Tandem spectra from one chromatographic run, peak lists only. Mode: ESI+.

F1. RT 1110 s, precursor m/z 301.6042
dominant (over 50%):
283.324
major (20 to 50%):
213.237, 227.261, 231.182, 241.255
minor (5 to 20%):
119.105, 147.172, 157.178, 203.239, 243.195

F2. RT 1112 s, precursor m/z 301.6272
dominant (over 50%):
283.311
minor (5 to 20%):
147.172, 161.176, 185.187, 199.173, 213.242, 231.223, 241.289, 255.191, 273.292

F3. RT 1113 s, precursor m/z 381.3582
dominant (over 50%):
215.204, 243.155, 261.149
major (20 to 50%):
181.212, 197.196, 201.124, 225.205, 275.206, 293.187
minor (5 to 20%):
161.163

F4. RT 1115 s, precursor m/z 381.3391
dominant (over 50%):
215.209, 243.191, 261.175
major (20 to 50%):
181.156, 197.191, 199.222, 201.189, 225.142, 231.182
minor (5 to 20%):
187.153

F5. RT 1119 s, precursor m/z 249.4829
dominant (over 50%):
217.232
minor (5 to 20%):
199.221
trace (up to 5%):
149.148

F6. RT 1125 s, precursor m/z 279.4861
dominant (over 50%):
149.100, 219.153
major (20 to 50%):
201.137
minor (5 to 20%):
181.023, 205.096, 215.179
trace (up to 5%):
133.148, 261.273

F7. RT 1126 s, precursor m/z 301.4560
dominant (over 50%):
283.316
major (20 to 50%):
231.261
minor (5 to 20%):
135.102, 171.223, 203.257, 213.183, 217.211, 241.219, 245.225, 286.148

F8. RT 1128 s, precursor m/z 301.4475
dominant (over 50%):
283.351
major (20 to 50%):
159.203, 175.221, 187.192, 189.235, 213.273, 217.249, 227.231, 231.246, 245.260

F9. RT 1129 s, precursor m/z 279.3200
dominant (over 50%):
219.138
major (20 to 50%):
149.165, 205.096
minor (5 to 20%):
201.130, 249.274, 260.325
trace (up to 5%):
220.075, 243.086

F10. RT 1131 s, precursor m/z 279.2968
dominant (over 50%):
219.155
major (20 to 50%):
149.141
minor (5 to 20%):
201.131, 205.043, 215.175

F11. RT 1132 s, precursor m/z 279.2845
dominant (over 50%):
149.146, 205.122, 219.114
minor (5 to 20%):
201.077, 269.242
trace (up to 5%):
137.180, 223.273, 243.090

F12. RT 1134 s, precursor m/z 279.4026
dominant (over 50%):
219.137
major (20 to 50%):
149.133
minor (5 to 20%):
201.117, 205.114, 261.258

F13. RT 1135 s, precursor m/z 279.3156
dominant (over 50%):
149.113, 219.158
major (20 to 50%):
205.139
minor (5 to 20%):
143.086, 201.146, 261.220
trace (up to 5%):
141.117, 155.086, 164.117

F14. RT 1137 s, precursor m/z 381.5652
dominant (over 50%):
215.191, 243.179, 261.176
major (20 to 50%):
181.213, 197.150, 225.159, 275.181
minor (5 to 20%):
201.189, 233.166, 293.243

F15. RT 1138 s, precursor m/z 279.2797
dominant (over 50%):
149.145, 219.163
minor (5 to 20%):
201.139, 205.051, 205.233
trace (up to 5%):
191.054, 220.179, 221.117

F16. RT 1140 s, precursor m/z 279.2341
dominant (over 50%):
219.160
major (20 to 50%):
149.100
minor (5 to 20%):
201.159, 205.125
trace (up to 5%):
204.833

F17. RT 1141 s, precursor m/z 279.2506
dominant (over 50%):
219.163
major (20 to 50%):
149.099
minor (5 to 20%):
173.086, 201.132, 205.100, 261.163
trace (up to 5%):
204.831, 223.086

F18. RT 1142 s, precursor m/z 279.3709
dominant (over 50%):
219.104
major (20 to 50%):
149.134
minor (5 to 20%):
201.118, 204.812, 205.223
trace (up to 5%):
196.201

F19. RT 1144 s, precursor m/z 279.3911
dominant (over 50%):
149.130, 219.127
major (20 to 50%):
201.120, 205.202
minor (5 to 20%):
134.148, 196.200, 237.216, 251.179
trace (up to 5%):
173.094, 260.273

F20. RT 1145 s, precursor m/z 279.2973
dominant (over 50%):
219.121
major (20 to 50%):
149.115
minor (5 to 20%):
201.075, 205.159, 237.148

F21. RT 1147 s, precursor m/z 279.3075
dominant (over 50%):
219.148
major (20 to 50%):
149.106, 205.140
minor (5 to 20%):
201.102
trace (up to 5%):
165.086, 169.204, 243.178

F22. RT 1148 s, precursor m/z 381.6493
dominant (over 50%):
243.164, 261.164
major (20 to 50%):
181.148, 197.195, 215.173, 225.228, 275.198
minor (5 to 20%):
179.156, 199.100, 201.212

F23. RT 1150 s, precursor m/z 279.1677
dominant (over 50%):
149.093, 219.106
major (20 to 50%):
205.141
minor (5 to 20%):
191.198, 196.117, 201.070, 236.148
trace (up to 5%):
187.211, 215.055

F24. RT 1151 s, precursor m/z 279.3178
dominant (over 50%):
149.126, 219.095
major (20 to 50%):
201.167, 205.154
minor (5 to 20%):
167.174, 237.200

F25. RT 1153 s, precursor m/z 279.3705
dominant (over 50%):
219.121
major (20 to 50%):
149.117
minor (5 to 20%):
201.140, 205.089, 261.207
trace (up to 5%):
243.210, 255.242

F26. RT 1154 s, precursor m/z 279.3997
dominant (over 50%):
149.105, 219.137
minor (5 to 20%):
201.136, 204.963, 205.166
trace (up to 5%):
220.264

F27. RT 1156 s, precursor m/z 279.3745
dominant (over 50%):
219.121
major (20 to 50%):
149.137, 201.106
minor (5 to 20%):
205.125, 220.211, 261.154
trace (up to 5%):
223.211

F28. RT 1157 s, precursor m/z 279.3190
dominant (over 50%):
219.152
major (20 to 50%):
149.153
minor (5 to 20%):
201.071, 205.109
trace (up to 5%):
243.088

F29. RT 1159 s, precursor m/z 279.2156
dominant (over 50%):
219.135
major (20 to 50%):
149.100
minor (5 to 20%):
200.999, 201.226, 205.116
trace (up to 5%):
209.211

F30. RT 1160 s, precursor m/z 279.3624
dominant (over 50%):
219.108
major (20 to 50%):
149.137, 201.067, 205.169
minor (5 to 20%):
261.211
trace (up to 5%):
161.117, 176.992, 196.148, 223.180

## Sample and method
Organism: Tithonia diversifolia
Extract: methanol:water 7:3
Material: leaves
Method: positive mode, ion trap
Title: C.lacinia e T. diversifolia
